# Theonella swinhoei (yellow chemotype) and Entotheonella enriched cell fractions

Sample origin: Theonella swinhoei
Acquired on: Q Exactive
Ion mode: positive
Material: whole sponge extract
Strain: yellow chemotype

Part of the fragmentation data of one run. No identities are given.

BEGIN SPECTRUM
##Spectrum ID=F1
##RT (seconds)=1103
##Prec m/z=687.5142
m/z;интенсивность
309.276;100
299.058;22
310.278;14
461.362;9
236.147;8
151.000;7
109.101;7
507.470;6
225.041;6
455.749;6
127.003;5
END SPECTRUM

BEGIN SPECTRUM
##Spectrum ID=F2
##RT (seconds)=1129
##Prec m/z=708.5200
m/z;интенсивность
309.276;100
307.261;38
310.279;29
308.263;10
109.101;8
209.954;7
195.105;7
133.084;6
430.726;6
157.011;6
126.876;6
END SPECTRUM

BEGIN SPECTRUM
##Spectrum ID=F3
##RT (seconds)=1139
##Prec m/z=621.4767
m/z;интенсивность
309.276;100
310.280;22
89.059;10
133.085;7
92.038;5
95.085;3
135.116;3
97.101;3
121.100;2
END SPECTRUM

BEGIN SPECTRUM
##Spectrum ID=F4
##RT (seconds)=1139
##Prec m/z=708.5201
m/z;интенсивность
309.276;100
307.259;25
310.277;18
133.085;12
109.101;12
308.264;5
143.813;3
311.947;3
434.189;3
117.090;3
272.191;3
131.069;3
337.366;2
END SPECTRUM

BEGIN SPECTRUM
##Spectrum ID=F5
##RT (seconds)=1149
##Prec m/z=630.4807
m/z;интенсивность
283.261;100
309.275;52
284.264;17
109.101;7
310.280;6
357.063;5
89.059;5
95.086;5
509.426;4
567.212;4
552.562;4
461.030;4
END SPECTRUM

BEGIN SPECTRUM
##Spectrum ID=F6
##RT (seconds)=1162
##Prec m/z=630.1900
m/z;интенсивность
91.057;100
285.007;44
299.059;33
223.062;24
225.041;21
73.047;18
355.067;15
359.024;14
283.260;13
167.054;13
300.059;12
286.007;9
287.006;9
301.057;8
END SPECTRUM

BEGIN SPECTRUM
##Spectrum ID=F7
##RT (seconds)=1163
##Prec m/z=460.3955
m/z;интенсивность
460.396;100
57.070;14
85.101;13
82.989;10
207.147;7
END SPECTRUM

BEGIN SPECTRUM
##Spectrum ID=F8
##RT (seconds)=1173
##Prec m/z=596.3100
m/z;интенсивность
309.276;100
255.230;34
310.279;26
310.309;23
311.310;22
305.244;20
283.260;15
256.232;6
439.390;6
588.763;5
309.318;4
347.302;4
309.323;4
302.810;4
END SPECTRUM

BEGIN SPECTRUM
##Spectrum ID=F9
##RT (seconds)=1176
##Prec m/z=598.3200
m/z;интенсивность
309.276;100
310.279;19
255.229;12
305.244;3
256.233;2
439.389;2
END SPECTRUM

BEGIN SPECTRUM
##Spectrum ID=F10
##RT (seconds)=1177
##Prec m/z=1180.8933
m/z;интенсивность
309.276;100
310.278;18
92.038;15
542.607;5
511.428;4
613.197;4
97.102;4
235.016;4
83.085;4
109.100;4
206.999;4
END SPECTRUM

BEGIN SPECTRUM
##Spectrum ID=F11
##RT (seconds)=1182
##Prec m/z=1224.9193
m/z;интенсивность
309.276;100
310.279;14
92.036;13
1000.385;7
684.702;7
200.124;7
150.119;6
246.085;6
236.056;6
END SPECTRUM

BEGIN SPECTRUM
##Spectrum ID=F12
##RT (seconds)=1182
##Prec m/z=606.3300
m/z;интенсивность
283.260;100
309.276;74
281.245;20
307.260;13
284.263;10
310.278;6
199.131;4
END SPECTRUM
